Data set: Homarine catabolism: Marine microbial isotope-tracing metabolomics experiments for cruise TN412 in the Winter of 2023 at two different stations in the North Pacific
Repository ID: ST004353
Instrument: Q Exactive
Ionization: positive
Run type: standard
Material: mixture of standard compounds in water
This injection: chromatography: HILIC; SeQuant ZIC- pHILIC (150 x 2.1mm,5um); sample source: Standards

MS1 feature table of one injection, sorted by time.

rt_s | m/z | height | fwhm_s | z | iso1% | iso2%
119 | 464.883 | 3.1e4 | 16 | - | - | -
120 | 134.081 | 1.1e5 | 7 | - | - | -
120 | 446.847 | 4.8e4 | 19 | - | - | -
121 | 311.103 | 1.4e5 | 8 | 1 | 22 | -
121 | 75.056 | 1.1e5 | 66 | - | - | -
121 | 244.191 | 4.1e4 | 10 | - | - | -
121 | 235.118 | 3.9e4 | 5 | - | - | -
121 | 159.030 | 3.3e4 | 9 | - | - | -
121 | 632.847 | 3.1e4 | 12 | - | - | -
121 | 570.847 | 3.0e4 | 8 | - | - | -
121 | 150.027 | 2.9e4 | 7 | - | - | -
121 | 324.217 | 2.9e4 | 13 | - | - | -
122 | 141.113 | 3.9e4 | 30 | - | - | -
122 | 230.140 | 3.6e4 | 56 | - | - | -
122 | 129.091 | 3.0e4 | 11 | - | - | -
122 | 107.967 | 2.9e4 | 28 | - | - | -
123 | 71.050 | 1.5e5 | 7 | - | - | -
123 | 212.074 | 7.4e4 | 15 | - | - | -
123 | 226.180 | 7.0e4 | 15 | - | - | -
123 | 112.421 | 5.8e4 | 11 | - | - | -
123 | 384.358 | 5.0e4 | 37 | - | - | -
123 | 279.160 | 4.4e4 | 5 | - | - | -
123 | 93.045 | 3.8e4 | 16 | - | - | -
123 | 548.865 | 3.7e4 | 11 | - | - | -
123 | 222.097 | 2.8e4 | 7 | - | - | -
123 | 288.290 | 2.6e4 | 8 | - | - | -
123 | 114.055 | 2.6e4 | 8 | - | - | -
124 | 135.102 | 1.4e5 | 8 | - | - | -
124 | 117.091 | 5.9e4 | 6 | - | - | -
124 | 144.102 | 5.1e4 | 10 | - | - | -
124 | 112.200 | 3.7e4 | 36 | - | - | -
125 | 152.128 | 1.1e5 | 9 | - | - | -
125 | 62.061 | 6.9e4 | 68 | - | - | -
125 | 263.050 | 5.3e4 | 7 | - | - | -
125 | 319.895 | 5.1e4 | 21 | - | - | -
125 | 166.086 | 4.8e4 | 7 | - | - | -
125 | 380.901 | 4.6e4 | 21 | - | - | -
125 | 144.928 | 4.6e4 | 21 | - | - | -
125 | 167.154 | 3.3e4 | 16 | - | - | -
125 | 212.936 | 3.2e4 | 11 | - | - | -
125 | 220.182 | 3.2e4 | 6 | - | - | -
126 | 135.067 | 1.8e5 | 8 | - | - | -
126 | 171.065 | 6.0e4 | 11 | - | - | -
126 | 316.188 | 4.2e4 | 17 | - | - | -
126 | 526.883 | 3.3e4 | 16 | - | - | -
127 | 121.065 | 6.7e4 | 7 | - | - | -
127 | 215.128 | 4.1e4 | 10 | - | - | -
127 | 112.062 | 3.5e4 | 20 | - | - | -
127 | 195.123 | 1.0e5 | 8 | - | - | -
127 | 117.102 | 5.4e4 | 28 | - | - | -
127 | 155.064 | 3.5e4 | 8 | - | - | -
127 | 310.310 | 3.3e4 | 12 | - | - | -
127 | 84.081 | 2.9e4 | 14 | - | - | -
128 | 306.191 | 1.1e5 | 7 | - | - | -
128 | 205.107 | 1.0e5 | 5 | - | - | -
128 | 195.069 | 9.9e4 | 7 | - | - | -
128 | 250.165 | 8.4e4 | 6 | - | - | -
128 | 147.003 | 4.7e4 | 6 | - | - | -
128 | 256.059 | 4.3e4 | 9 | - | - | -
128 | 424.263 | 3.3e4 | 21 | - | - | -
128 | 215.070 | 2.8e4 | 7 | - | - | -
129 | 329.222 | 3.9e4 | 21 | - | - | -
129 | 213.124 | 2.7e4 | 12 | - | - | -
130 | 120.066 | 2.1e5 | 6 | - | - | -
130 | 132.102 | 1.3e5 | 5 | - | - | -
130 | 153.052 | 4.9e4 | 6 | - | - | -
130 | 153.158 | 2.8e4 | 7 | - | - | -
131 | 250.129 | 1.9e5 | 8 | 1 | 13 | -
131 | 300.027 | 1.8e5 | 5 | - | - | -
131 | 326.060 | 1.5e5 | 7 | - | - | -
131 | 298.029 | 1.5e5 | 6 | - | - | -
131 | 299.110 | 7.3e4 | 6 | - | - | -
131 | 291.155 | 7.2e4 | 6 | - | - | -
131 | 138.091 | 4.9e4 | 10 | - | - | -
131 | 105.055 | 4.5e4 | 12 | - | - | -
131 | 308.170 | 4.5e4 | 15 | - | - | -
131 | 178.970 | 3.7e4 | 6 | - | - | -
131 | 343.202 | 3.0e4 | 13 | - | - | -
131 | 156.991 | 2.9e4 | 9 | - | - | -
131 | 366.373 | 2.6e4 | 17 | - | - | -
132 | 277.128 | 1.8e5 | 6 | - | - | -
132 | 328.058 | 1.4e5 | 6 | - | - | -
132 | 290.160 | 1.3e5 | 10 | - | - | -
132 | 311.074 | 8.1e4 | 7 | - | - | -
132 | 245.102 | 6.3e4 | 10 | - | - | -
133 | 348.165 | 8.0e4 | 9 | - | - | -
133 | 191.092 | 6.7e4 | 6 | - | - | -
133 | 105.045 | 4.1e4 | 25 | - | - | -
133 | 362.984 | 3.6e4 | 16 | - | - | -
133 | 187.060 | 3.2e4 | 6 | - | - | -
133 | 183.102 | 3.2e4 | 6 | - | - | -
133 | 402.016 | 2.9e4 | 16 | - | - | -
134 | 320.134 | 8.9e4 | 9 | - | - | -
134 | 289.092 | 8.8e4 | 8 | - | - | -
134 | 347.145 | 4.6e4 | 5 | - | - | -
134 | 406.116 | 4.5e4 | 4 | - | - | -
134 | 225.179 | 3.5e4 | 5 | - | - | -
134 | 65.027 | 3.0e4 | 15 | - | - | -
134 | 97.040 | 2.8e4 | 8 | - | - | -
135 | 368.013 | 1.1e5 | 6 | - | - | -
135 | 100.022 | 6.4e4 | 5 | - | - | -
135 | 220.181 | 6.3e4 | 5 | - | - | -
135 | 119.032 | 4.9e4 | 7 | - | - | -
135 | 101.006 | 4.0e4 | 6 | - | - | -
135 | 159.030 | 2.8e4 | 8 | - | - | -
135 | 257.267 | 2.7e4 | 9 | - | - | -
136 | 113.110 | 2.1e5 | 6 | - | - | -
136 | 205.190 | 1.8e5 | 6 | - | - | -
136 | 219.175 | 1.4e5 | 5 | - | - | -
136 | 73.011 | 1.1e5 | 7 | - | - | -
136 | 294.155 | 1.1e5 | 7 | - | - | -
136 | 159.059 | 1.1e5 | 6 | - | - | -
136 | 103.087 | 7.5e4 | 11 | - | - | -
136 | 193.134 | 7.3e4 | 25 | - | - | -
136 | 99.045 | 7.2e4 | 14 | - | - | -
136 | 256.166 | 6.8e4 | 21 | - | - | -
136 | 134.064 | 6.7e4 | 9 | - | - | -
136 | 169.050 | 6.1e4 | 5 | - | - | -
136 | 239.195 | 4.7e4 | 7 | - | - | -
136 | 202.180 | 3.4e4 | 26 | - | - | -
136 | 215.077 | 3.0e4 | 7 | - | - | -
136 | 105.070 | 2.6e4 | 7 | - | - | -
137 | 348.111 | 1.7e5 | 4 | - | - | -
137 | 253.068 | 1.7e5 | 4 | - | - | -
137 | 151.097 | 1.5e5 | 4 | - | - | -
137 | 95.050 | 1.2e5 | 9 | - | - | -
137 | 273.097 | 6.7e4 | 5 | - | - | -
137 | 97.065 | 5.0e4 | 10 | - | - | -
137 | 362.093 | 2.9e4 | 19 | - | - | -
137 | 296.170 | 2.7e4 | 4 | - | - | -
138 | 208.097 | 2.1e5 | 4 | - | - | -
138 | 219.086 | 1.8e5 | 4 | - | - | -
138 | 250.129 | 1.7e5 | 4 | - | - | -
138 | 261.121 | 1.5e5 | 5 | - | - | -
138 | 322.150 | 1.3e5 | 4 | - | - | -
138 | 277.140 | 1.3e5 | 4 | - | - | -
138 | 147.065 | 1.1e5 | 4 | - | - | -
138 | 98.061 | 1.1e5 | 4 | - | - | -
138 | 165.114 | 8.3e4 | 7 | - | - | -
138 | 227.091 | 6.3e4 | 5 | - | - | -
138 | 295.079 | 6.1e4 | 4 | - | - | -
138 | 201.076 | 6.0e4 | 7 | - | - | -
138 | 280.139 | 5.9e4 | 5 | - | - | -
138 | 111.044 | 5.7e4 | 6 | - | - | -
138 | 336.165 | 5.6e4 | 11 | - | - | -
138 | 158.081 | 4.6e4 | 13 | - | - | -
138 | 222.113 | 4.1e4 | 13 | - | - | -
138 | 73.077 | 3.4e4 | 40 | - | - | -
138 | 199.181 | 3.0e4 | 36 | - | - | -
138 | 167.107 | 2.7e4 | 14 | - | - | -
139 | 231.022 | 1.7e5 | 5 | - | - | -
139 | 175.179 | 1.5e5 | 4 | - | - | -
139 | 99.056 | 9.6e4 | 160 | - | - | -
139 | 233.113 | 9.4e4 | 5 | - | - | -
139 | 156.102 | 9.2e4 | 5 | - | - | -
139 | 296.994 | 9.0e4 | 5 | - | - | -
139 | 260.150 | 6.5e4 | 9 | - | - | -
139 | 100.040 | 6.3e4 | 5 | - | - | -
139 | 238.069 | 5.8e4 | 5 | - | - | -
139 | 329.280 | 4.8e4 | 22 | - | - | -
139 | 248.164 | 3.9e4 | 6 | - | - | -
139 | 424.218 | 9.6e4 | 5 | - | - | -
139 | 101.071 | 8.0e4 | 11 | - | - | -
139 | 230.248 | 6.6e4 | 18 | - | - | -
139 | 174.113 | 6.4e4 | 8 | - | - | -
139 | 315.301 | 6.4e4 | 11 | - | - | -
139 | 284.253 | 6.1e4 | 5 | - | - | -
139 | 230.102 | 5.8e4 | 5 | - | - | -
139 | 319.078 | 5.2e4 | 5 | - | - | -
139 | 149.060 | 3.7e4 | 18 | - | - | -
139 | 244.118 | 3.2e4 | 5 | - | - | -
140 | 225.207 | 1.7e5 | 31 | - | - | -
140 | 142.086 | 1.6e5 | 5 | - | - | -
140 | 98.072 | 1.6e5 | 84 | - | - | -
140 | 316.139 | 1.3e5 | 7 | - | - | -
140 | 318.166 | 1.2e5 | 8 | - | - | -
140 | 133.086 | 9.1e4 | 11 | - | - | -
140 | 452.249 | 7.4e4 | 4 | - | - | -
140 | 438.197 | 4.5e4 | 6 | - | - | -
140 | 265.104 | 4.4e4 | 22 | - | - | -
140 | 215.139 | 3.2e4 | 7 | - | - | -
140 | 139.018 | 3.1e4 | 18 | - | - | -
140 | 229.068 | 2.7e4 | 4 | - | - | -
141 | 86.061 | 1.7e5 | 157 | - | - | -
141 | 306.101 | 1.2e5 | 8 | - | - | -
141 | 96.081 | 1.1e5 | 26 | - | - | -
142 | 168.946 | 1.7e5 | 30 | - | - | -
142 | 262.129 | 1.4e5 | 10 | - | - | -
142 | 318.900 | 5.4e4 | 22 | - | - | -
142 | 380.875 | 4.5e4 | 18 | - | - | -
142 | 255.022 | 3.5e4 | 15 | - | - | -
142 | 548.078 | 3.4e4 | 5 | - | - | -
142 | 509.185 | 3.1e4 | 8 | - | - | -
142 | 141.091 | 2.8e4 | 18 | - | - | -
143 | 125.071 | 1.8e5 | 13 | - | - | -
143 | 217.071 | 7.0e4 | 8 | - | - | -
143 | 362.023 | 6.4e4 | 22 | - | - | -
143 | 252.025 | 5.1e4 | 27 | - | - | -
143 | 310.310 | 2.9e4 | 16 | - | - | -
143 | 320.079 | 2.9e4 | 11 | - | - | -
